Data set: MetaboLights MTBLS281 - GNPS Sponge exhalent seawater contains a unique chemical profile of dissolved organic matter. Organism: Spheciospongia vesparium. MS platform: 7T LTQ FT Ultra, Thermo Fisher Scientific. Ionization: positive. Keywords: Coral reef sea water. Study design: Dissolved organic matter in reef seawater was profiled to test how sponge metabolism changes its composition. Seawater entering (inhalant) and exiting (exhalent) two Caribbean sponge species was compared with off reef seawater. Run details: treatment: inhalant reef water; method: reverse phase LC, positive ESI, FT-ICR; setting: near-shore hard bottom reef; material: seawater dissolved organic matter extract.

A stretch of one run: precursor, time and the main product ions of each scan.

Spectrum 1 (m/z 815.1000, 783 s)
strong (>30%): 796.292 797.213
medium (5-30%): 648.356 668.472 728.277 743.357 753.221 754.841 768.135 768.980 770.232 778.205 779.093 795.695

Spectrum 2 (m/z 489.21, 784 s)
strong (>30%): 471.110
medium (5-30%): 425.059 427.184 435.269 443.195 444.317 445.202 453.048 470.302 472.179
weak (<5%): 411.062 442.383 454.118 461.211

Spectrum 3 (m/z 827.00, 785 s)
strong (>30%): 808.202 809.078
medium (5-30%): 610.095 764.206 772.529 773.157 776.278 782.371 783.280 790.110 791.031 794.175 809.896
weak (<5%): 799.269

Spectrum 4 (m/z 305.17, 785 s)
strong (>30%): 287.150
medium (5-30%): 218.265 241.134 243.057 245.137 259.082 261.067 263.039 269.130 277.070 286.113 288.045
weak (<5%): 227.044 249.048

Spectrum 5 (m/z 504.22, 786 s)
strong (>30%): 486.109
medium (5-30%): 376.162 440.233 458.194 459.106 460.196 468.129 468.943 472.225 487.189
weak (<5%): 442.463 443.209 444.119 451.216

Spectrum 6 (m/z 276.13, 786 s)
strong (>30%): 230.070 258.090
medium (5-30%): 188.098 202.056 216.195 220.109 231.131 232.127 234.147 240.045 248.172 259.065 261.255
weak (<5%): 206.002

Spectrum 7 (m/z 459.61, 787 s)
strong (>30%): 441.076 442.098
medium (5-30%): 395.044 397.125 413.146 414.135 415.164 416.158 423.085 424.252 427.183 431.250
weak (<5%): 331.960 399.136

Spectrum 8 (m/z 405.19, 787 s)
strong (>30%): 387.141
medium (5-30%): 341.212 343.091 345.314 359.096 368.994 373.190 386.292 388.091
weak (<5%): 285.165 323.171 331.207 361.281 377.295

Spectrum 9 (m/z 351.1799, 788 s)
strong (>30%): 333.066
medium (5-30%): 287.140 305.111 315.089 334.058
weak (<5%): 259.122 269.181 277.145 289.107 291.231 297.197 307.025 323.181 332.198

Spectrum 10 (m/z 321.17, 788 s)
strong (>30%): 303.115
medium (5-30%): 257.109 261.098 275.074 278.985 285.105 289.115 293.026
weak (<5%): 243.227 247.021 259.142 276.077 277.068 304.104

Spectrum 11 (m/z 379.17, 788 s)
strong (>30%): 361.025
medium (5-30%): 315.046 319.153 333.122 335.215 342.991 360.190 362.132
weak (<5%): 299.044 305.076 317.195 325.047 334.089 351.175

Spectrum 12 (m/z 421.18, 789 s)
strong (>30%): 403.098
medium (5-30%): 357.028 361.151 366.993 375.124 377.043 385.019 402.245 404.107
weak (<5%): 277.250 359.214 360.198 376.121 393.191

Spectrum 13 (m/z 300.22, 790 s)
strong (>30%): 240.131
medium (5-30%): 282.016 283.030
weak (<5%): 154.128 214.200 222.107 254.159 257.100 265.051

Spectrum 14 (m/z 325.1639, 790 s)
strong (>30%): 269.138 307.021
medium (5-30%): 261.072 262.999 265.015 268.183 279.114 281.046 289.125 296.968 308.125 325.167
weak (<5%): 235.063 280.055

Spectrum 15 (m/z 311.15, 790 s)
strong (>30%): 293.040
medium (5-30%): 265.128 267.185 275.169 283.133 294.043
weak (<5%): 183.073 237.168 247.302 249.147 251.105 255.198 269.040 279.193

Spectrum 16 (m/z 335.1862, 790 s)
strong (>30%): 317.025
medium (5-30%): 271.132 275.028 289.054 291.244 299.101 307.284 318.113
weak (<5%): 233.179 257.146 261.088 273.045 281.102 293.130

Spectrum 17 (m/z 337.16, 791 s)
strong (>30%): 319.010
medium (5-30%): 273.084 291.162 301.071 319.960
weak (<5%): 262.984 275.150 277.124 278.914 292.163 293.164 305.090 309.077 318.176

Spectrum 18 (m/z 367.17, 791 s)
strong (>30%): 349.012
medium (5-30%): 303.036 307.152 321.106 322.070 323.262 331.043 339.177 348.180 350.084
weak (<5%): 305.168 313.220 320.160 335.066

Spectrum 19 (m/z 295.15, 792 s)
strong (>30%): 277.101
medium (5-30%): 231.033 235.148 249.031 250.005 251.215 259.065 267.121 276.103
weak (<5%): 213.226 233.138 253.053 263.172 278.015

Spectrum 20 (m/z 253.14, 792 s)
strong (>30%): 235.025
medium (5-30%): 189.064 193.151 194.984 207.069 217.094 225.088
weak (<5%): 149.121 168.942 197.149 208.981 211.044 220.963 235.993

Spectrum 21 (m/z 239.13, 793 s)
strong (>30%): 221.005
medium (5-30%): 150.871 157.097 160.993 165.011 179.017 181.020 182.071 193.015 195.063 196.994 203.074 207.097 211.055

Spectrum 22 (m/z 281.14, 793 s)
strong (>30%): 263.053
medium (5-30%): 216.983 221.135 235.117 245.013 253.076 264.078
weak (<5%): 193.094 207.075 219.110 225.257 237.111 239.106 262.091

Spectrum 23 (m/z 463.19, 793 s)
strong (>30%): 444.256 445.123
medium (5-30%): 399.148 401.293 417.123 419.188 426.182 427.092 435.241 446.256
weak (<5%): 403.037 409.020 418.135 427.995

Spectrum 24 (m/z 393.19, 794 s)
strong (>30%): 375.102
medium (5-30%): 249.171 333.031 347.105 349.129 357.138 365.098 375.965
weak (<5%): 248.045 311.237 329.181 330.780 348.167 361.257

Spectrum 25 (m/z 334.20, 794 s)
strong (>30%): 232.985 316.147
medium (5-30%): 110.939 187.938 288.091 289.020 298.126 302.031 306.210 316.996
weak (<5%): 161.114 206.119 274.090 290.168

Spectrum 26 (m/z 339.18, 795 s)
strong (>30%): 321.102
medium (5-30%): 275.108 293.176 293.992 295.093 303.066 311.011 322.072
weak (<5%): 265.128 277.121 279.045 285.173 297.125 320.102

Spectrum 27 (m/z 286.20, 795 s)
strong (>30%): 226.142 268.084
medium (5-30%): 240.035 241.097 269.084
weak (<5%): 216.074 242.123 244.050 250.040 258.117

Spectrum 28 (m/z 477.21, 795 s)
strong (>30%): 458.249 459.104
medium (5-30%): 413.174 417.169 423.115 431.164 433.181 440.156 441.116 442.110 460.160
weak (<5%): 395.051 430.504 432.112

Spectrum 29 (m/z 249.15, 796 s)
strong (>30%): 231.095
medium (5-30%): 144.975 162.991 171.087 175.136 185.165 189.046 203.055 207.048 213.078 220.996
weak (<5%): 143.023 159.008 187.121

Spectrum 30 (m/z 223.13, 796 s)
strong (>30%): 159.085 177.052 205.060
medium (5-30%): 151.059 161.030 163.097 166.992 181.039 187.220 195.035
weak (<5%): 135.053 149.132 164.945 178.163

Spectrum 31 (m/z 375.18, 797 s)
strong (>30%): 357.109
medium (5-30%): 311.131 315.145 329.084 330.211 331.180 339.064 356.125 358.074
weak (<5%): 299.037 313.113 317.149 346.983 375.182

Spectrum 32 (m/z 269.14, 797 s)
strong (>30%): 251.087
medium (5-30%): 169.001 209.061 223.050 225.114 227.072 232.992 241.013
weak (<5%): 191.241 207.185 224.100 237.167 250.288 252.122

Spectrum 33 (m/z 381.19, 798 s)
strong (>30%): 363.038
medium (5-30%): 317.128 321.221 335.089 336.039 337.064 345.040 353.137 364.135
weak (<5%): 275.132 300.933 309.051 319.155 349.019

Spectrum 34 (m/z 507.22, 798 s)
strong (>30%): 489.101
medium (5-30%): 443.064 447.230 453.146 461.019 462.128 463.205 471.060 472.102 490.225
weak (<5%): 411.258 425.099 488.391 498.188

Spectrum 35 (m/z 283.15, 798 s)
strong (>30%): 265.065
medium (5-30%): 211.093 223.240 237.118 239.086 247.028 251.168 255.111 265.933
weak (<5%): 134.054 209.034 221.113 225.225 240.996

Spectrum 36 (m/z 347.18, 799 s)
strong (>30%): 329.022
medium (5-30%): 287.244 301.040 303.216 311.070 330.139
weak (<5%): 255.198 259.210 268.991 283.184 285.114 302.022 315.121 319.046

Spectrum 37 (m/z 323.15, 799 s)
strong (>30%): 305.014
medium (5-30%): 259.099 262.967 277.120 279.116 287.090 295.113
weak (<5%): 244.952 248.938 261.028 265.243 278.144 281.177 306.003

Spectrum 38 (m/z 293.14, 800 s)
strong (>30%): 275.059
medium (5-30%): 229.169 233.059 235.086 247.054 251.021 256.990 265.130 274.310 276.061
weak (<5%): 219.102 230.940 249.042 261.152

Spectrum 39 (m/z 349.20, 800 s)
strong (>30%): 331.109
medium (5-30%): 285.104 289.063 303.141 313.074
weak (<5%): 271.105 287.104 295.249 305.102 306.077 307.170 317.163 321.227 332.023

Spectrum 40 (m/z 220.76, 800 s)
strong (>30%): 203.057
medium (5-30%): 137.023 159.154 161.047 174.015 175.087 176.063 177.043 178.042 179.010 191.993 193.043 201.972 204.086

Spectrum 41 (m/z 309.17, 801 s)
strong (>30%): 240.120 291.101
medium (5-30%): 183.995 238.111 241.159 245.053 249.074 263.101 265.144 273.082 277.254 281.167 290.194 291.974

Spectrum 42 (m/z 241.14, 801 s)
strong (>30%): 223.028
medium (5-30%): 181.100 185.070 195.006 196.944 199.081 205.042 213.022
weak (<5%): 123.043 135.022 177.132 209.154 223.940 225.936

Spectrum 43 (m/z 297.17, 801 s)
strong (>30%): 279.051
medium (5-30%): 236.986 251.033 253.033 255.068 261.137 269.186 278.246
weak (<5%): 208.935 223.103 235.151 239.145 265.009 280.042

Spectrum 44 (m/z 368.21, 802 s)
strong (>30%): 350.073 351.037
medium (5-30%): 305.129 322.148 323.076 332.096 333.057 340.114 349.129
weak (<5%): 287.150 304.077 306.146 308.025 324.211

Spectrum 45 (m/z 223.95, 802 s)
strong (>30%): 205.060 205.982
medium (5-30%): 138.976 159.169 163.005 164.029 164.886 166.938 177.022 178.119 181.039 182.063 183.000 195.082

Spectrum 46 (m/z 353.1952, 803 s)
strong (>30%): 335.112
medium (5-30%): 289.085 293.065 307.109 308.068 309.143 316.940 334.233 336.064
weak (<5%): 291.241 295.096 299.167 311.264 325.134

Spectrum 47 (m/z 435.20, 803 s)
strong (>30%): 417.117
medium (5-30%): 371.243 373.189 389.079 391.109 398.752 399.259 416.338 418.065
weak (<5%): 375.118 381.184 390.068 400.166 402.994

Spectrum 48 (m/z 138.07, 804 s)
strong (>30%): 95.907 110.058 120.033
medium (5-30%): 82.071 95.046 97.032 111.004
weak (<5%): 56.994 109.113 120.989

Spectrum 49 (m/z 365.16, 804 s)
strong (>30%): 347.104
medium (5-30%): 301.102 319.049 329.047 346.191 348.132
weak (<5%): 233.036 277.149 287.050 305.168 320.098 321.120 328.152 337.215

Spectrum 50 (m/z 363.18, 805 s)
strong (>30%): 345.025
medium (5-30%): 299.116 317.098 327.048 344.219 346.014
weak (<5%): 277.045 301.145 303.141 309.093 318.179 319.103 326.207 335.042

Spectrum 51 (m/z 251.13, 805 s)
strong (>30%): 233.055
medium (5-30%): 176.958 187.049 190.969 193.050 205.102 209.029 215.035 223.043 232.171
weak (<5%): 189.073 195.095 207.161 234.045

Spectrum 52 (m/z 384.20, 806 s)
strong (>30%): 366.133 367.052
medium (5-30%): 320.251 320.937 324.054 338.018 339.062 341.169 342.136 348.176 348.969 356.185
weak (<5%): 314.283 339.924

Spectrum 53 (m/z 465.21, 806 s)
strong (>30%): 447.120
medium (5-30%): 383.145 401.068 405.067 419.135 420.064 421.072 428.151 429.033 446.191 448.201
weak (<5%): 393.109 411.109 433.066

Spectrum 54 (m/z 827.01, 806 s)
strong (>30%): 789.962 808.311 809.167
medium (5-30%): 416.228 642.506 755.274 763.182 765.883 773.067 782.261 783.204 791.130 794.797 809.915

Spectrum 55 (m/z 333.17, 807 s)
strong (>30%): 315.128
medium (5-30%): 269.070 273.056 287.031 289.197 297.122 316.152
weak (<5%): 173.188 233.102 259.216 278.834 288.113 301.058 305.177

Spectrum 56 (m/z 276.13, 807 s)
strong (>30%): 204.092 233.046 258.111
medium (5-30%): 205.260 218.123 230.118 232.106 234.109 259.111
weak (<5%): 202.140 231.029 247.217 248.258 257.271

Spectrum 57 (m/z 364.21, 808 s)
strong (>30%): 232.989 346.178 347.071
medium (5-30%): 110.975 161.007 202.036 304.017 318.090 319.130 328.166 329.106 345.144
weak (<5%): 300.133 327.151

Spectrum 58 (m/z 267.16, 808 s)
strong (>30%): 249.083
medium (5-30%): 207.124 221.001 231.024 239.065
weak (<5%): 152.943 161.111 189.183 203.173 205.057 211.097 223.125 224.922 250.036

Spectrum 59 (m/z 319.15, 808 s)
strong (>30%): 301.104
medium (5-30%): 255.146 257.075 259.179 263.057 273.093 275.096 283.023 291.119
weak (<5%): 203.174 245.064 277.123 287.001 302.085

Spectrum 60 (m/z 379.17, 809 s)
strong (>30%): 361.033
medium (5-30%): 315.121 333.127 343.060 360.116 361.977
weak (<5%): 297.018 301.098 317.293 318.969 325.024 333.995 335.078 351.220
